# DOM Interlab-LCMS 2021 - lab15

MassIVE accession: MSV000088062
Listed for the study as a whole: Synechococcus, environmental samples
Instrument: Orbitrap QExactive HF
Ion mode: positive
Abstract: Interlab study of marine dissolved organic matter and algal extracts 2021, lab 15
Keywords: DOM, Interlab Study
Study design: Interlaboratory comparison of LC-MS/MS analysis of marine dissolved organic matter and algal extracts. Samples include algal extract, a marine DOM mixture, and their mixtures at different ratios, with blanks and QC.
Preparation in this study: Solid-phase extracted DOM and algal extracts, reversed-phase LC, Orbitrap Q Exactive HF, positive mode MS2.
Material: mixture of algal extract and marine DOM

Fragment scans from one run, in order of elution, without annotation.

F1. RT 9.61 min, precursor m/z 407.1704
Top (above 50% of base peak): 407.1684. Mid (4-15%): 303.3377, 218.1222, 375.1406, 315.1210, 347.1483, 287.1282, 227.1069, 255.1017, 187.1121, 269.1173, 347.1658, 201.0911. Low (below 4%): 219.1009, 203.1068, 259.0963, 297.1114, 273.1121, 329.1385, 157.1013, 191.1070, 283.1329.

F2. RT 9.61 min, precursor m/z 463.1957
Top (above 50% of base peak): 463.1940. Mid (4-15%): 303.3376, 445.1844, 311.1284, 431.1697, 371.1491. Low (below 4%): 223.1121, 283.1330, 287.1268, 227.1065, 173.0961, 419.1684, 189.0910, 255.1018, 241.1222, 271.0965, 339.1235, 343.1531, 181.0720, 269.1175, 213.0910, 199.1117.

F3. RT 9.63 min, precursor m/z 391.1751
Top (above 50% of base peak): 391.1736. Mid (4-15%): 331.1509, 313.1423, 359.1474, 271.1333, 373.1623, 257.1176, 271.0965, 253.1228, 317.1364, 299.1270, 211.1122, 225.1278, 285.1493, 285.1121, 345.1671, 331.1158, 243.1016, 197.0964, 225.0909, 313.1072, 201.0910.

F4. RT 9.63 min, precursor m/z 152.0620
Top (above 50% of base peak): 152.0622. Low (below 4%): 124.0840, 124.0757, 124.0218, 110.0686, 134.1044, 107.0860, 109.0651, 101.9883, 124.1209, 116.0807, 51.9873.

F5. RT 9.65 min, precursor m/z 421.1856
Top (above 50% of base peak): 421.1837. Mid (4-15%): 94.0657, 361.1612, 241.1225, 343.1543, 269.1175, 283.1328, 227.1064, 123.0808, 389.1595, 107.0860, 361.1268, 371.1486, 199.1118, 215.1070. Low (below 4%): 213.1275, 289.2928, 231.1013, 255.1016, 173.0964, 265.1216, 161.0962.

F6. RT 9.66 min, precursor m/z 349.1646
Top (above 50% of base peak): 349.1632. Mid (4-15%): 289.1432, 289.1065, 257.1175, 331.1509, 271.1331, 215.1068, 229.1225, 317.1385, 243.1016, 303.1587, 289.1223, 201.0910, 187.1119, 229.0859, 243.1382, 275.1432, 303.1221, 275.1275, 211.1118, 321.1497, 173.0963.

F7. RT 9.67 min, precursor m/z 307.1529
Top (above 50% of base peak): 307.1517. Low (below 4%): 247.1328, 247.0963, 247.1114, 279.1378, 275.1276, 279.1019, 261.1273, 247.1479, 229.1225, 173.0964, 187.1119, 215.1070, 233.1172, 159.0805, 275.0907, 233.1324, 265.1222, 229.0861, 215.0708, 219.1017, 289.1428.

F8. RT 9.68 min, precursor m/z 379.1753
Top (above 50% of base peak): 379.1736. Mid (4-15%): 319.1726, 319.1536, 347.1445, 319.1334, 287.1276, 259.0964, 273.1123, 231.1018, 301.1400, 213.0908, 319.1168, 227.1068, 301.1065, 305.1539, 287.0915, 351.1582, 291.1380, 189.0911, 241.1224, 255.1017, 259.1328.

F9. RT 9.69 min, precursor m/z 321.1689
Top (above 50% of base peak): 321.1672. Mid (4-15%): 261.1116. Low (below 4%): 261.1270, 201.0910, 215.1067, 261.1479, 303.1586, 293.1540, 229.1224, 243.1018, 243.1383, 229.0858, 293.1175, 177.0889, 289.1062, 247.0962, 173.0962, 289.1416, 247.1115, 247.1325, 303.1378, 187.1121.

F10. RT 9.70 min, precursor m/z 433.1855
Top (above 50% of base peak): 433.1836. Mid (4-15%): 415.1744, 401.1598, 303.3429, 313.1437, 218.2455, 229.1336, 327.1590, 373.1640. Low (below 4%): 387.1800, 213.1272, 355.1534, 341.1391, 281.1531, 281.1179, 415.1383, 133.1013, 109.0651, 401.1232, 389.1945, 247.1447, 161.0960.

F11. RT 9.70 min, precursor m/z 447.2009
Top (above 50% of base peak): 447.1995. Mid (4-15%): 429.1907, 387.1771, 387.1436, 415.1753, 341.1747, 403.1733, 429.1544, 415.1397, 267.1018. Low (below 4%): 253.1224, 313.1438, 341.1376, 309.1124, 309.1493, 295.1332, 403.2078, 265.1222, 369.1310, 351.1569, 173.0964, 197.0964.

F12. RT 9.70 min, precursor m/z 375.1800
Top (above 50% of base peak): 375.1787. Mid (4-15%): 315.1208, 315.1569, 343.1524, 255.1377, 343.1162, 297.1486, 357.1686, 301.1422, 227.1065, 283.1331, 269.1534, 255.1019, 269.1171, 297.1122, 283.0964, 241.1222, 329.1729, 218.0315, 287.1272, 287.1631, 209.0960.

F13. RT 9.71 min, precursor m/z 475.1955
Top (above 50% of base peak): 475.1938. Mid (4-15%): 415.1743, 457.2214, 443.1701, 457.1851. Low (below 4%): 337.1439, 397.1652, 443.1351, 303.3436, 323.1642, 431.2030, 119.0860, 281.1173, 147.0806, 351.1223, 383.1485, 291.1381, 205.0863, 135.0805, 217.0860, 187.1117, 327.1593.

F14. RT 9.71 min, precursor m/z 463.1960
Top (above 50% of base peak): 463.1941. Mid (4-15%): 303.3382, 431.1675, 445.1861. Low (below 4%): 255.1015, 135.0807, 181.0726, 325.1429, 211.1118, 265.1224, 297.1485, 239.1069, 213.0916, 215.1070, 343.1532, 353.1740, 339.1599, 445.2224, 243.1381, 229.1225, 109.0650, 419.2028.

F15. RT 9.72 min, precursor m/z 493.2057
Top (above 50% of base peak): 493.2049. Mid (4-15%): 461.1809, 475.1934, 215.1068, 173.0965, 165.0914, 151.0756, 241.1226, 109.0654. Low (below 4%): 163.0750, 355.1550, 337.1794, 83.0498, 135.0808, 121.1015, 303.3286, 183.1169, 227.1059, 175.0754, 313.1431, 207.1017, 415.1772.

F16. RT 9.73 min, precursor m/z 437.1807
Top (above 50% of base peak): 437.1782. Mid (4-15%): 303.3384, 218.2135, 135.0805, 419.2205, 345.1326, 285.1117. Low (below 4%): 271.0972, 299.1271, 183.1172, 241.1225, 229.0861, 195.1173, 243.1019, 167.0706, 405.1521, 187.0754, 239.1067, 107.0862, 257.1174, 225.0912, 217.0859.

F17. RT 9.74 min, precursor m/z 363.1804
Top (above 50% of base peak): 363.1771. High (15-50%): 303.1200. Mid (4-15%): 303.1596, 243.1018, 345.1679, 257.1182, 289.1211, 285.1480, 285.1122, 215.1068, 303.1383, 271.1331, 271.0965, 229.1227, 201.0910, 225.0912, 331.1178, 317.1751, 243.1383, 225.1270, 173.0961, 331.1543.

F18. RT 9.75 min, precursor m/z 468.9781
Top (above 50% of base peak): 468.9781. High (15-50%): 174.0677. Mid (4-15%): 169.0132, 175.0755. Low (below 4%): 186.0159, 326.9514, 300.9723, 168.0054, 303.3324, 437.1594, 135.0807, 451.2117, 185.0962, 93.0704, 149.0963, 363.1591, 327.0502, 324.0638, 209.0441, 151.0753, 391.1905, 303.1385.

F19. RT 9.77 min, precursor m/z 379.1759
Top (above 50% of base peak): 379.1724. Mid (4-15%): 319.1322, 291.1373, 301.1428, 303.3382, 227.1069, 361.1598, 319.1530, 277.1216, 319.1688, 333.1479, 175.0751, 351.1573, 259.0957, 259.1324, 255.1009, 319.1160, 333.1844, 301.1060, 231.1013, 347.1478, 305.1532.

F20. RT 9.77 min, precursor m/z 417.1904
Top (above 50% of base peak): 417.1891. Mid (4-15%): 357.1694, 385.1647, 399.1798, 325.1432, 339.1583, 357.1317, 297.1487, 297.1118, 371.1844, 339.1223, 303.3316, 223.1115, 343.1526, 279.1386, 385.1279, 251.1068, 279.1012, 240.2321. Low (below 4%): 283.1323, 241.1218, 265.1224.

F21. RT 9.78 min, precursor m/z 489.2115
Top (above 50% of base peak): 489.2099. Mid (4-15%): 471.2009, 457.1849, 457.1474, 147.0806, 291.1380. Low (below 4%): 145.1014, 211.1116, 337.1435, 309.1482, 135.0804, 83.0498, 157.1013, 203.1398, 201.0907, 397.1649, 383.1501, 95.0861, 245.1174, 319.1693, 411.1806, 411.1442.

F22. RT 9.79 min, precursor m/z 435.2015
Top (above 50% of base peak): 435.1996. Mid (4-15%): 289.2931, 303.3383, 219.7467, 403.1388, 403.1741, 265.1223, 417.1929, 375.1427, 269.1179, 173.0962, 315.1223, 243.1023, 161.0962, 185.0964, 255.1021, 211.1115, 297.1491, 199.1123, 325.1437, 301.1063. Low (below 4%): 199.0754.

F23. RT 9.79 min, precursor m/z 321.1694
Top (above 50% of base peak): 321.1680. Mid (4-15%): 261.1118, 261.1483, 261.1273, 293.1544, 201.0912, 293.1179, 173.0963, 289.1063, 229.0862, 243.1022, 243.1382, 303.1591, 215.1069, 247.1117, 229.1226, 275.1420, 187.1119, 247.0964, 247.1328, 289.1411, 303.1381.

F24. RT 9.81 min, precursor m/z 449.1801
Top (above 50% of base peak): 449.1781. Mid (4-15%): 218.1236, 303.3445. Low (below 4%): 431.1698, 417.1534, 241.1225, 297.1124, 95.0496, 339.1231, 161.0960, 173.0961, 215.1072, 283.1324, 389.1589, 203.1068, 311.1278, 231.1019, 357.1319, 343.1534, 225.1273, 265.1221, 109.0652.

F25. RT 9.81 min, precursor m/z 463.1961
Top (above 50% of base peak): 463.1934. Mid (4-15%): 413.1581. Low (below 4%): 431.1685, 227.1067, 445.1866, 303.3389, 199.1119, 281.1169, 161.0603, 189.0907, 265.1226, 307.1331, 163.0754, 161.0965, 371.1491, 445.2232, 181.0859, 419.2043, 371.1846, 427.2093, 207.1164, 339.1599.

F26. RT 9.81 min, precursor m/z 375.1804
Top (above 50% of base peak): 375.1788. Mid (4-15%): 315.1562, 315.1206, 269.1173, 343.1530, 357.1685, 255.1018, 283.1333, 227.1067, 301.1420, 343.1159, 255.1384, 241.1224, 329.1730, 297.1488, 297.1121, 199.1117, 287.1272, 329.1377, 225.1276, 269.1538, 283.0967.

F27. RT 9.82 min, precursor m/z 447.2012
Top (above 50% of base peak): 447.1990. Mid (4-15%): 429.1895, 415.1750, 369.1692, 429.1543, 387.1802, 309.1479, 341.1381, 281.1175. Low (below 4%): 295.1327, 309.1121, 403.1735, 173.0963, 269.1174, 199.1120, 267.1017, 197.0961, 323.1638, 243.1016, 341.1745, 163.0754, 157.1012.

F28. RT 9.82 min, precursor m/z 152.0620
Top (above 50% of base peak): 152.0623. Low (below 4%): 124.0842, 124.1205, 110.1050, 110.0685, 124.1123, 81.0705, 124.0758, 134.1047, 110.0605, 134.0604, 108.0894, 82.0740, 129.0861.

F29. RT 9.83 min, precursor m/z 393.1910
Top (above 50% of base peak): 393.1888. Mid (4-15%): 303.3385, 333.1486, 361.1265, 213.0909, 227.1067, 273.1117, 218.0118, 305.1373, 173.0961, 283.1327, 255.1017, 171.1167, 361.1641, 145.1009, 241.1219, 333.1320, 189.0910, 175.0754, 333.1689, 245.1166, 333.1857.

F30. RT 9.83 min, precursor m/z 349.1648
Top (above 50% of base peak): 349.1632. Mid (4-15%): 289.1431, 317.1362, 289.1064, 271.1330, 257.1175, 229.1228, 289.1225, 173.0966, 321.1501, 243.1024, 275.1272, 229.0863, 215.1067, 299.1278, 201.0910, 243.1385, 261.1276, 187.1121, 317.1006, 303.1590, 211.1120.

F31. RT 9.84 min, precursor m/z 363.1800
Top (above 50% of base peak): 363.1788. Mid (4-15%): 303.1204, 243.1020, 331.1147, 215.1069, 303.1591, 285.1483, 285.1126, 331.1514, 257.1173, 345.1656, 229.1226, 303.1385, 243.1380, 211.1124, 271.0963, 271.1325, 225.0910, 317.1748, 201.0912, 289.1071, 289.1434.

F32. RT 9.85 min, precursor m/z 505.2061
Top (above 50% of base peak): 505.2049. Mid (4-15%): 473.1799, 487.2349, 487.1934. Low (below 4%): 173.0962, 239.1064, 303.3309, 427.1759, 81.0706, 121.0652, 187.1118, 445.1844, 175.0757, 123.0808, 107.0860, 461.2159, 167.0706, 95.0500, 119.0858, 159.0810, 473.1436, 339.1591.

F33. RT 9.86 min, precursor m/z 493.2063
Top (above 50% of base peak): 493.2047. Mid (4-15%): 303.3396, 123.0807, 187.1121, 165.0913, 161.0967, 151.0759. Low (below 4%): 147.0805, 177.0912, 269.1176, 221.9721, 283.1338, 179.0707, 253.1229, 383.1487, 93.0705, 145.1015, 189.0916, 221.9819, 121.1016, 251.1073, 185.0966.

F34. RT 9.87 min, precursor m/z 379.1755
Top (above 50% of base peak): 379.1718. Mid (4-15%): 301.1420, 319.1320, 227.1069, 259.1320, 319.1523, 347.1445, 269.1165, 287.1266, 213.0913, 333.1474, 319.1723, 199.1115, 351.1597, 351.1964, 305.1372, 291.1373, 303.3308, 305.1529, 241.1212, 159.0800, 173.0956.

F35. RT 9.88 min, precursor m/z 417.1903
Top (above 50% of base peak): 417.1893. Mid (4-15%): 357.1680, 357.1325, 385.1632, 339.1590, 399.1795, 297.1481, 297.1129, 343.1528, 265.1224, 371.1849, 325.1432, 283.1324, 385.1278, 173.0960, 237.1271, 251.1068, 269.1180, 311.1281, 303.3315. Low (below 4%): 311.1633, 307.1331.

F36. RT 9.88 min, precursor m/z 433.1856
Top (above 50% of base peak): 433.1842. Mid (4-15%): 303.3383, 401.1594, 373.1612, 281.1173. Low (below 4%): 253.1226, 355.1544, 239.1070, 285.1124, 299.1284, 163.0757, 415.1751, 313.1441, 267.1020, 327.1595, 337.1436, 341.1382, 271.1333, 187.1122, 267.1386, 373.1267, 295.0970.

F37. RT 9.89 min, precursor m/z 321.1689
Top (above 50% of base peak): 321.1674. Mid (4-15%): 261.1118. Low (below 4%): 261.1482, 261.1274, 293.1542, 247.0962, 201.0912, 289.1427, 293.1174, 289.1062, 303.1590, 173.0963, 215.1068, 247.1328, 261.0893, 243.1383, 275.1432, 233.1324, 187.1119, 229.0863, 201.1273, 243.1017.

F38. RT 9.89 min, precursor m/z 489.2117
Top (above 50% of base peak): 489.2102. Mid (4-15%): 471.2386, 219.2107, 457.1870, 429.1922, 135.0808, 303.3292, 471.1989, 207.0880. Low (below 4%): 201.0910, 415.1761, 199.1121, 445.2205, 303.3496, 95.0861, 291.1393, 159.0806, 211.1119, 457.1504, 445.1845, 175.1122, 429.1577.

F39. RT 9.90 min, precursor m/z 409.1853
Top (above 50% of base peak): 409.1842. High (15-50%): 349.1825. Mid (4-15%): 349.1459, 199.1121, 363.1958, 257.1173, 363.1593, 303.1379, 335.1283, 275.1433, 123.0807, 215.1072, 335.1646, 377.2101, 189.0909, 307.1326, 217.0863, 281.1177, 271.0963, 307.1695, 225.0909, 157.1018.

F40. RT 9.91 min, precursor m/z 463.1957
Top (above 50% of base peak): 463.1937. Mid (4-15%): 303.3416, 431.1698. Low (below 4%): 445.1870, 419.2047, 325.1427, 147.0807, 227.1065, 241.0859, 163.0751, 215.1067, 371.1496, 399.1815, 177.0909, 353.1380, 241.1222, 121.0649, 223.1124, 133.1012, 403.1762, 295.1328, 269.1180.

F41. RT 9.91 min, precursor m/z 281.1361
Top (above 50% of base peak): 281.1364. Low (below 4%): 221.1328, 253.1222, 207.1170, 221.0964, 235.1119, 263.1436, 235.1481, 253.1583, 239.1065, 225.1276, 211.1124, 263.1064, 253.0865, 239.1430, 193.1015, 221.1177, 197.0962, 237.1276, 225.0913, 161.0965, 249.0910.

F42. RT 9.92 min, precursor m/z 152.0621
Top (above 50% of base peak): 152.0622. Low (below 4%): 124.0842, 124.0759, 106.0736, 134.1048, 96.0895, 124.1125, 81.0704, 111.0445.

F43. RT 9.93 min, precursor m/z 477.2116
Top (above 50% of base peak): 477.2097. Mid (4-15%): 459.2014, 303.3421, 445.1866, 109.0653, 445.1497, 367.1538, 125.0601, 211.1122. Low (below 4%): 215.1068, 417.1900, 285.1485, 133.1015, 293.1540, 123.0805, 325.1436, 217.1222, 53.0180, 385.1257, 93.0703, 95.0863, 353.1747.

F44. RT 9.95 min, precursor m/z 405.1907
Top (above 50% of base peak): 405.1889. Mid (4-15%): 345.1671, 345.1294, 387.1798, 373.1235, 303.3374, 327.1579, 285.1487, 313.1423, 299.1637, 285.1121, 267.1374, 239.1065, 271.1329, 373.1652, 229.1221, 225.0906, 173.0963, 331.1537. Low (below 4%): 295.1327, 239.1432, 299.1274.

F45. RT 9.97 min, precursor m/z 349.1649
Top (above 50% of base peak): 349.1633. Mid (4-15%): 289.1435, 289.1067, 229.1220, 271.1330, 257.1174, 289.1228, 317.1359, 243.1381, 229.0862, 243.1020, 215.1066, 321.1499, 201.0910, 289.1593, 331.1538, 211.1118, 173.0962, 271.0972, 275.1435, 157.1012, 275.1275.

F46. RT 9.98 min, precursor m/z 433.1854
Top (above 50% of base peak): 433.1841. Mid (4-15%): 401.1587, 415.1747, 303.3347, 355.1542. Low (below 4%): 373.1653, 267.1387, 295.1330, 173.0963, 281.1173, 327.1595, 253.1225, 415.2119, 323.1281, 373.1278, 257.1174, 327.1228, 389.1951, 225.1277, 223.1122, 341.1384, 309.1489.

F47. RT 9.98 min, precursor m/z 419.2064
Top (above 50% of base peak): 419.2045. Mid (4-15%): 303.3426, 218.2185, 387.1420, 359.1463, 299.1275, 253.1223, 285.1119, 281.1172, 239.1066, 373.1635, 211.1119, 359.1856, 257.1175, 359.1120, 401.1590, 313.1433, 327.1225, 227.1061, 267.1011, 135.0806, 281.1534.

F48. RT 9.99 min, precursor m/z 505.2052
Top (above 50% of base peak): 505.2044. Mid (4-15%): 473.1805, 303.3477. Low (below 4%): 303.3266, 205.0865, 487.1954, 107.0860, 109.0652, 83.0498, 445.1517, 461.2131, 413.1607, 201.0912, 211.1119, 137.0960, 177.0546, 431.1728, 307.1339, 255.1017, 445.1863, 193.0864, 121.0651.

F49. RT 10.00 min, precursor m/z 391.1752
Top (above 50% of base peak): 391.1736. Mid (4-15%): 271.1331, 299.1279, 359.1468, 313.1425, 331.1541, 257.1178, 317.1348, 285.1487, 253.1228, 331.1168, 229.1223, 271.0967, 281.1174. Low (below 4%): 227.1066, 373.1639, 243.1016, 345.1693, 225.1275, 199.1119, 359.1125, 211.1120.

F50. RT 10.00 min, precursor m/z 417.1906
Top (above 50% of base peak): 417.1890. Mid (4-15%): 385.1642, 357.1682, 283.1341, 399.1803, 385.1303, 297.1119, 357.1306, 325.1434, 297.1475, 399.1450, 339.1586, 343.1522. Low (below 4%): 265.1223, 255.1017, 311.1278, 269.1174, 279.1380, 325.1799, 223.1118, 367.1549, 399.2168.

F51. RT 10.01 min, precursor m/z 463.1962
Top (above 50% of base peak): 463.1943. Mid (4-15%): 227.1074, 303.3448. Low (below 4%): 431.1360, 431.1689, 269.1174, 297.1482, 445.1838, 189.0912, 95.0498, 220.8223, 283.1328, 255.1386, 265.1224, 357.1693, 161.0964, 157.1015, 357.1324, 311.1275, 445.2210, 321.1486, 241.1228.

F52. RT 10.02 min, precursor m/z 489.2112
Top (above 50% of base peak): 489.2100. Mid (4-15%): 471.2016, 457.1856, 471.2392, 133.1014. Low (below 4%): 411.1799, 457.1511, 173.0965, 223.1120, 147.0805, 185.0963, 135.0807, 303.3388, 95.0862, 83.0499, 121.1016, 153.0546, 239.1067, 471.1649, 161.0965, 257.1172, 135.1168.

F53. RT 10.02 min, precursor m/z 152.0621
Top (above 50% of base peak): 152.0622. Low (below 4%): 124.0840, 134.1049, 124.0759, 124.1125, 82.0739, 96.0895, 61.8947, 61.0495, 69.8859, 109.1017.

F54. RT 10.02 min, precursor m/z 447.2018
Top (above 50% of base peak): 447.1992. Mid (4-15%): 429.1904, 415.1376, 415.1756, 387.1811, 173.0965, 387.1435. Low (below 4%): 105.0703, 225.1275, 277.1232, 303.3377, 429.1553, 171.1170, 145.1012, 189.0911, 309.1118, 369.1701, 295.1326, 269.1180, 223.1117, 201.0912, 403.2081.

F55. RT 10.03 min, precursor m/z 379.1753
Top (above 50% of base peak): 379.1719. Mid (4-15%): 319.1323, 319.1721, 319.1523, 347.1450, 218.1389, 291.1369, 287.1280, 305.1555, 213.0909, 319.1154, 199.1117, 227.1061, 361.1782, 351.1948, 259.1322, 157.1010, 277.1583, 305.1368, 301.1423, 231.1009, 269.1165.

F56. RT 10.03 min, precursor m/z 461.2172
Top (above 50% of base peak): 461.2152. Mid (4-15%): 401.1592, 443.1699, 429.1921, 443.2058, 295.1333, 383.1491, 429.1541, 411.1796, 223.1118, 135.0806, 355.1535, 365.1754, 383.1852, 303.3397, 351.1229, 341.1384, 369.1696, 327.1594, 173.0966, 157.1016, 95.0861.

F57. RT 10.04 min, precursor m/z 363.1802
Top (above 50% of base peak): 363.1773. Mid (4-15%): 243.1020, 303.1208, 303.1593, 257.1173, 303.1385, 331.1161, 285.1487, 285.1119, 215.1066, 271.0966, 271.1327, 229.0856, 331.1511, 345.1659, 229.1223, 253.1222, 289.1062, 243.1388, 173.0965, 261.1120, 275.1435.

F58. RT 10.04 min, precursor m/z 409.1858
Top (above 50% of base peak): 409.1838. High (15-50%): 303.3419, 217.9911. Mid (4-15%): 321.1488, 349.1801, 173.0965, 349.1432, 363.1593, 363.1956, 381.1700, 261.1284, 107.0860, 135.0806, 239.1073, 307.1698, 199.1118, 211.1118, 171.0808, 225.1279, 335.1282, 235.1117, 289.1223.

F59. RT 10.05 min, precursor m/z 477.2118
Top (above 50% of base peak): 477.2096. Mid (4-15%): 225.1273, 109.0652, 303.3384. Low (below 4%): 459.1633, 417.1536, 459.1998, 173.0962, 445.1838, 53.0221, 445.1501, 433.1841, 307.1694, 93.0704, 433.2200, 353.1380, 185.0960, 231.1015, 175.1115, 311.1274, 297.1126, 283.1329.

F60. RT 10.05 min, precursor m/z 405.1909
Top (above 50% of base peak): 405.1891. Mid (4-15%): 373.1644, 345.1302, 387.1786, 345.1700, 303.3378, 313.1424, 331.1521, 373.1251, 239.1071, 267.1017, 218.9943, 285.1492, 225.1275, 271.1331, 267.1381, 285.1123, 211.1118, 299.1640, 229.1227, 327.1225, 253.1223.
